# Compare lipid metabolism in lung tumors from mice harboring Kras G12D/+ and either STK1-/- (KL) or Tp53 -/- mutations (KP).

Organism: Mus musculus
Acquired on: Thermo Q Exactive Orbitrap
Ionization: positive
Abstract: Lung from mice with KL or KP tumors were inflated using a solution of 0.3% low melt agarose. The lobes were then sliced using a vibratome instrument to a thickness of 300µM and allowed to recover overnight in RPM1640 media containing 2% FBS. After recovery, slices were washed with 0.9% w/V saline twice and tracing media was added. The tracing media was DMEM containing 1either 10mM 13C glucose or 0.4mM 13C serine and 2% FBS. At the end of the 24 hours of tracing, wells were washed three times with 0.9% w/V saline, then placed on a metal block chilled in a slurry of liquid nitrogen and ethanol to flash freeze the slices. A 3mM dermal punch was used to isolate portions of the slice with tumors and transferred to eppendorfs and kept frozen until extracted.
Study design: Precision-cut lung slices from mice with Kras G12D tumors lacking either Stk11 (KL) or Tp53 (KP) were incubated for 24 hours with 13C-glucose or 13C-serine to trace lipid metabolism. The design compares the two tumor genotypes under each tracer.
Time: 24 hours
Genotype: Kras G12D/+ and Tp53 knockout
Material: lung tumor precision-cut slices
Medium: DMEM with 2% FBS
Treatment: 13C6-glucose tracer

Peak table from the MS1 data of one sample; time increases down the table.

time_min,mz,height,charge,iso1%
14.91,1423.965,2.3e6,1,90
14.91,873.748,1.2e6,-,-
14.91,812.774,1.0e6,-,-
14.92,573.488,1.7e6,1,44
14.92,881.777,7.0e5,-,-
14.93,1440.992,3.0e6,1,90
14.93,1445.946,1.5e6,1,72
14.93,875.754,1.1e6,-,-
14.94,874.688,1.3e6,1,58
14.94,931.749,5.9e5,-,-
14.95,813.778,1.6e6,1,60
14.95,912.794,7.0e5,-,-
14.95,955.772,7.0e5,-,-
14.95,907.765,6.5e5,-,-
14.95,688.660,6.1e5,-,-
14.96,799.731,6.7e6,1,62
14.96,807.758,3.8e6,1,45
14.96,800.673,3.7e6,1,46
14.96,831.731,1.8e6,1,49
14.96,797.663,1.7e6,1,57
14.96,830.699,7.0e5,-,-
14.97,638.645,5.4e6,1,44
14.97,811.771,1.6e6,-,-
14.97,817.791,8.6e5,1,60
14.98,816.647,8.8e5,-,-
14.98,880.773,8.0e5,-,-
14.98,520.509,7.9e5,-,-
14.99,832.776,2.4e6,-,-
14.99,971.710,8.1e5,-,-
14.99,802.680,7.2e5,1,33
15.00,716.634,1.9e6,1,61
15.00,682.671,1.1e6,1,39
15.00,712.681,7.5e5,-,-
15.00,754.692,6.9e5,-,-
15.02,865.714,4.0e6,-,-
15.02,974.720,1.5e6,1,78
15.02,935.789,1.4e6,-,-
15.02,972.713,8.6e5,-,-
15.02,841.716,6.1e5,-,-
15.03,757.702,1.1e6,1,50
15.05,808.777,1.8e6,-,-
15.05,849.750,1.5e6,-,-
15.05,833.779,1.4e6,-,-
15.06,664.660,6.6e5,1,62
15.08,662.684,3.5e6,1,48
15.08,658.670,2.8e6,1,48
15.08,648.688,2.5e6,1,44
15.08,674.633,2.5e6,1,34
15.08,670.711,2.0e6,-,-
15.08,672.718,1.3e6,1,59
15.08,652.700,1.2e6,1,43
15.09,1300.282,5.4e6,1,91
15.09,1323.268,5.1e6,1,52
15.09,1350.373,3.2e6,-,-
15.09,614.624,2.9e6,1,44
15.09,660.677,2.6e6,1,61
15.09,640.661,2.4e6,1,40
15.09,639.658,2.0e6,-,-
15.09,709.692,2.0e6,-,-
15.09,1354.371,1.9e6,-,-
15.09,678.738,9.2e5,1,49
15.09,1531.395,9.0e5,1,118
15.09,656.714,8.6e5,1,63
15.09,1356.369,8.1e5,1,43
15.09,1535.410,8.1e5,-,-
15.09,660.727,6.8e5,1,62
15.10,644.674,2.5e6,1,57
15.10,676.731,1.1e6,-,-
15.11,666.698,3.5e6,1,39
15.11,646.681,2.5e6,1,56
15.11,665.695,2.0e6,-,-
15.11,688.600,1.9e6,1,37
15.12,638.654,5.1e6,-,-
15.12,1322.265,5.0e6,-,-
15.12,1351.374,3.8e6,1,109
15.12,710.696,9.6e5,-,-
15.12,1534.406,9.0e5,-,-
15.12,809.780,9.0e5,-,-
15.12,671.715,8.1e5,-,-
15.12,658.720,8.0e5,-,-
15.12,876.706,6.2e5,-,-
15.13,870.748,2.4e6,-,-
15.13,1355.370,1.2e6,-,-
15.13,1491.007,7.9e5,1,74
15.13,608.634,7.3e5,1,59
15.14,1348.280,1.4e6,1,96
15.14,1474.979,6.3e5,-,-
15.15,872.752,4.1e6,-,-
15.15,1326.300,1.4e6,1,92
15.16,1040.770,1.3e6,1,76
15.16,910.821,7.4e5,-,-
15.16,640.639,7.1e5,-,-
15.18,698.642,5.7e6,1,48
15.18,1449.980,4.9e6,1,79
15.18,599.503,6.5e6,1,44
15.18,1467.007,6.4e6,1,84
15.18,846.695,4.5e6,1,44
15.18,1471.962,2.1e6,1,88
15.18,953.779,1.8e6,-,-
15.18,849.705,1.8e6,1,55
15.18,565.555,1.5e6,-,-
15.18,851.754,1.3e6,-,-
15.18,853.760,1.3e6,-,-
15.18,897.840,1.1e6,-,-
15.18,735.708,9.6e5,1,44
15.18,810.754,9.2e5,-,-
15.18,850.751,8.8e5,-,-
15.18,908.806,8.2e5,-,-
15.18,897.871,7.9e5,-,-
15.19,928.776,6.7e5,-,-
15.19,833.673,6.7e5,-,-
15.19,719.638,6.3e5,-,-
15.20,583.566,1.5e6,1,48
15.20,895.834,1.3e6,-,-
15.21,952.775,2.4e6,-,-
15.21,603.535,7.9e5,-,-
15.22,889.845,3.8e6,-,-
15.22,922.760,2.0e6,-,-
15.22,895.864,1.1e6,1,69
15.22,889.814,9.4e5,-,-
15.22,922.698,9.0e5,-,-
15.22,898.842,7.9e5,-,-
15.22,598.577,7.7e5,-,-
15.22,718.635,6.5e5,-,-
15.23,848.702,7.6e5,-,-
15.23,852.645,7.1e5,1,54
15.23,901.884,5.9e5,1,54
15.23,951.808,5.8e5,-,-
15.24,848.747,1.8e6,-,-
15.24,865.764,8.9e5,-,-
15.24,929.780,6.9e5,1,83
15.24,778.744,6.2e5,-,-
15.25,886.835,2.7e6,-,-
15.25,987.915,1.3e6,-,-
15.25,927.775,1.2e6,-,-
15.25,896.837,9.5e5,-,-
15.25,635.654,9.5e5,-,-
15.25,954.784,7.4e5,-,-
15.25,899.877,7.1e5,-,-
15.25,897.730,7.0e5,-,-
15.25,866.665,6.2e5,1,51
15.25,911.825,6.2e5,-,-
15.25,883.825,3.7e6,1,78
15.25,881.757,3.4e6,-,-
15.25,888.841,3.3e6,-,-
15.25,924.704,2.9e6,1,66
15.25,699.678,2.2e6,-,-
15.25,923.764,1.5e6,1,55
15.25,893.828,1.4e6,1,70
15.25,894.861,1.1e6,-,-
15.25,940.678,1.1e6,-,-
15.25,892.824,1.0e6,-,-
15.25,920.311,8.8e5,-,-
15.25,540.534,8.6e5,-,-
15.25,899.846,7.5e5,1,51
15.25,980.863,6.4e5,-,-
15.25,860.806,6.4e5,-,-
15.25,898.873,5.9e5,-,-
15.26,890.818,8.5e5,-,-
15.28,887.745,1.9e6,1,65
15.28,700.681,1.1e6,1,32
15.28,914.817,7.8e5,1,86
15.29,884.802,5.0e6,-,-
15.29,887.838,3.6e6,-,-
15.29,891.852,3.2e6,1,61
15.29,887.807,2.1e6,1,43
15.29,921.694,1.4e6,-,-
15.29,851.692,1.2e6,-,-
15.29,891.821,1.1e6,-,-
15.29,921.312,8.7e5,-,-
15.29,922.309,8.4e5,-,-
15.29,926.710,6.6e5,-,-
15.29,923.701,6.4e5,-,-
15.29,949.717,5.8e5,-,-
15.30,890.848,2.5e6,-,-
15.30,885.770,1.9e6,-,-
15.30,890.756,1.0e6,-,-
15.30,900.743,7.4e5,-,-
15.30,645.613,7.4e5,-,-
15.30,900.881,6.4e5,-,-
15.31,642.603,5.5e6,1,45
15.31,610.576,1.0e6,1,40
15.32,874.690,1.2e6,-,-
15.32,647.558,9.1e5,-,-
15.32,871.680,7.7e5,-,-
15.32,1417.994,6.4e5,-,-
15.32,878.760,2.7e6,-,-
15.32,951.723,2.4e6,-,-
15.32,966.695,1.0e6,-,-
15.32,648.462,6.1e5,-,-
15.33,867.812,6.6e5,-,-
15.33,1399.965,6.4e5,1,80
15.34,986.911,1.9e6,-,-
15.34,875.692,7.1e5,-,-
15.35,950.719,3.1e6,-,-
15.35,947.710,1.9e6,1,66
15.35,647.459,1.7e6,-,-
15.35,829.746,1.3e6,-,-
15.36,952.725,7.2e5,-,-
15.36,889.761,6.8e5,-,-
15.37,781.459,5.5e6,1,39
15.37,875.721,2.0e6,1,61
15.37,978.848,1.9e6,-,-
15.37,948.775,1.9e6,-,-
15.37,874.718,1.4e6,-,-
15.37,1005.868,1.1e6,-,-
15.37,909.789,6.6e5,-,-
15.37,932.808,6.4e5,1,72
15.37,864.801,6.2e5,-,-
15.37,988.921,6.1e5,-,-
15.38,954.849,4.6e6,-,-
15.38,828.743,2.2e6,-,-
15.38,784.733,1.2e6,-,-
15.38,790.694,1.1e6,1,63
15.38,1416.991,7.2e5,-,-
15.39,583.566,3.9e6,1,39
15.39,656.582,1.4e6,1,47
15.39,971.711,1.0e6,-,-
15.39,980.861,6.3e5,-,-
15.39,565.555,4.2e6,1,44
15.39,847.679,1.9e6,1,51
15.39,879.766,1.9e6,-,-
15.39,694.641,1.3e6,-,-
15.39,907.750,1.3e6,1,63
15.39,605.549,1.1e6,-,-
15.40,600.592,3.9e6,1,36
15.40,850.689,2.1e6,-,-
15.41,972.715,8.2e5,-,-
15.42,872.714,6.4e6,-,-
15.43,977.757,2.4e6,-,-
15.43,1004.864,1.7e6,-,-
15.43,748.696,8.4e5,1,71
15.44,702.675,2.6e6,1,42
15.44,954.761,1.3e6,1,39
15.44,912.794,6.4e5,-,-
15.44,994.735,6.2e5,-,-
15.44,993.773,6.0e5,-,-
15.45,910.785,2.7e6,-,-
15.45,684.665,1.6e6,1,45
15.45,895.705,9.3e5,-,-
15.46,697.589,9.1e5,-,-
15.46,978.760,2.1e6,-,-
15.46,634.650,1.6e6,-,-
15.46,1475.995,7.5e5,1,77
15.47,1425.980,1.9e6,-,-
15.47,1493.021,9.0e5,1,81
15.47,678.747,8.9e5,1,67
15.47,674.734,8.7e5,-,-
15.48,656.673,6.7e6,1,45
15.48,825.746,2.9e6,-,-
15.48,666.707,2.2e6,1,49
15.48,660.687,1.8e6,1,51
15.48,625.519,9.2e5,-,-
15.48,1508.400,8.3e5,-,-
15.48,675.737,7.3e5,-,-
15.48,907.791,7.3e5,-,-
15.48,1529.379,5.8e5,1,123
15.49,674.642,1.7e6,1,50
15.49,676.741,7.7e5,-,-
15.49,946.726,7.3e5,-,-
15.49,682.761,7.0e5,1,53
15.50,1426.984,1.8e6,-,-
15.50,670.721,1.5e6,1,56
15.50,698.693,6.8e5,-,-
15.51,696.686,3.3e6,-,-
15.51,664.700,1.9e6,1,61
15.51,1447.963,1.2e6,1,94
15.51,916.796,8.1e5,-,-
15.52,901.769,2.5e6,-,-
15.52,573.488,1.4e6,-,-
15.53,904.776,2.5e6,-,-
15.53,1443.006,2.3e6,1,87
15.53,743.653,2.0e6,-,-
15.53,826.749,1.7e6,-,-
15.53,906.783,1.1e6,-,-
15.53,1728.510,1.6e6,-,-
15.55,697.690,1.8e6,-,-
15.55,979.764,1.0e6,-,-
15.55,944.825,7.7e5,-,-
15.55,1783.481,6.8e5,-,-
15.56,997.805,6.2e6,-,-
15.56,894.704,3.6e6,-,-
15.56,914.793,2.3e6,1,70
15.56,899.763,2.2e6,1,72
15.56,857.749,2.2e6,-,-
15.56,953.757,1.4e6,-,-
15.56,856.747,1.0e6,-,-
15.56,1732.462,9.9e5,1,117
15.56,1001.756,8.4e5,1,77
15.56,1427.987,8.1e5,1,46
15.56,694.670,6.2e5,1,68
15.57,958.852,7.8e5,-,-
15.57,1703.507,5.9e5,-,-
15.58,678.676,6.7e6,1,48
15.58,955.845,3.5e6,-,-
15.58,902.780,3.3e6,1,69
15.58,1727.508,1.3e6,-,-
15.58,952.795,1.1e6,1,87
15.58,855.745,1.0e6,-,-
15.58,1729.514,9.3e5,-,-
15.58,901.802,9.3e5,-,-
15.59,893.700,5.2e6,-,-
15.59,742.650,3.7e6,-,-
15.59,905.781,2.1e6,-,-
15.59,828.758,1.8e6,-,-
15.59,626.608,1.3e6,1,34
15.59,609.582,7.4e5,1,48
15.59,591.571,6.8e5,1,55
15.59,660.614,8.7e5,-,-
15.59,1734.470,7.1e5,-,-
15.60,880.736,2.0e6,-,-
15.60,857.732,1.5e6,1,63
15.61,943.874,6.2e5,-,-
15.61,941.868,6.0e5,-,-
15.62,1054.296,3.3e6,1,100
15.63,829.761,2.4e6,-,-
15.63,826.689,2.3e6,-,-
15.63,831.766,2.1e6,-,-
15.63,943.716,1.9e6,1,84
15.63,858.751,1.3e6,-,-
15.63,686.641,1.1e6,1,61
15.63,934.785,1.0e6,-,-
15.64,928.744,6.4e6,1,37
15.64,876.782,3.1e6,-,-
15.64,827.753,2.9e6,-,-
15.64,926.719,1.6e6,-,-
15.64,925.737,1.1e6,1,64
15.64,834.776,7.1e5,-,-
15.66,933.843,1.7e6,-,-
15.66,842.664,6.7e5,-,-
15.66,924.732,6.4e5,-,-
15.66,939.860,9.0e5,-,-
15.66,881.740,8.8e5,-,-
15.66,964.808,7.5e5,1,76
15.67,823.679,1.7e6,-,-
15.67,878.760,7.7e5,-,-
15.68,883.749,1.5e6,1,53
15.68,780.708,1.5e6,-,-
15.68,830.764,1.5e6,-,-
15.68,827.693,1.4e6,-,-
15.68,960.802,8.6e5,1,78
15.68,1022.730,8.4e5,-,-
15.68,901.805,7.0e5,-,-
15.69,932.839,3.1e6,-,-
15.69,898.699,2.0e6,1,45
15.69,1024.736,1.2e6,1,62
15.69,935.846,8.2e5,1,89
15.69,935.787,7.8e5,-,-
15.69,1704.511,7.2e5,-,-
15.69,914.834,6.7e5,-,-
15.71,824.681,1.0e6,-,-
15.71,914.672,7.3e5,-,-
15.72,783.718,1.8e6,-,-
15.72,690.676,1.6e6,1,55
15.72,1021.726,9.6e5,-,-
15.72,781.711,7.7e5,-,-
15.72,938.858,7.0e5,-,-
15.73,900.704,4.8e6,1,55
15.73,931.833,4.1e6,-,-
15.73,1018.777,3.6e6,-,-
15.73,916.677,1.5e6,1,53
15.73,672.665,1.0e6,1,60
15.73,897.694,3.5e6,-,-
15.73,913.668,9.6e5,-,-
15.73,798.727,6.0e5,1,41
15.75,902.712,9.2e5,-,-
15.75,851.692,8.2e5,1,43
15.75,784.720,8.0e5,-,-
15.75,937.772,6.8e5,1,66
15.76,599.503,4.3e6,-,-
15.76,901.735,9.5e5,1,61
15.76,1472.032,9.0e5,-,-
15.76,934.844,7.9e5,-,-
15.77,1451.996,4.8e6,1,82
15.78,1469.022,5.9e6,1,104
15.78,1473.978,2.8e6,1,77
15.78,780.744,6.6e5,-,-
15.79,601.519,3.2e6,1,49
15.79,850.689,1.7e6,-,-
15.79,980.843,9.6e5,-,-
15.80,898.727,1.2e6,1,62
15.80,815.675,9.2e5,-,-
15.80,925.759,6.3e5,-,-
15.82,847.679,1.2e6,-,-
15.82,814.671,1.2e6,-,-
15.82,1455.005,7.8e5,-,-
15.83,853.759,6.3e5,-,-
15.84,931.773,1.4e6,1,73
15.85,859.714,1.4e6,1,50
15.85,887.791,1.2e6,1,43
15.85,509.493,9.3e5,1,43
15.85,768.707,6.8e5,-,-
15.86,963.684,9.0e5,1,85
15.86,890.742,8.1e5,-,-
15.86,853.785,7.0e5,-,-
15.87,869.700,5.5e6,-,-
15.87,855.731,4.2e6,-,-
15.87,976.833,3.9e6,1,80
15.87,868.758,1.7e6,1,66
15.87,551.503,3.4e6,-,-
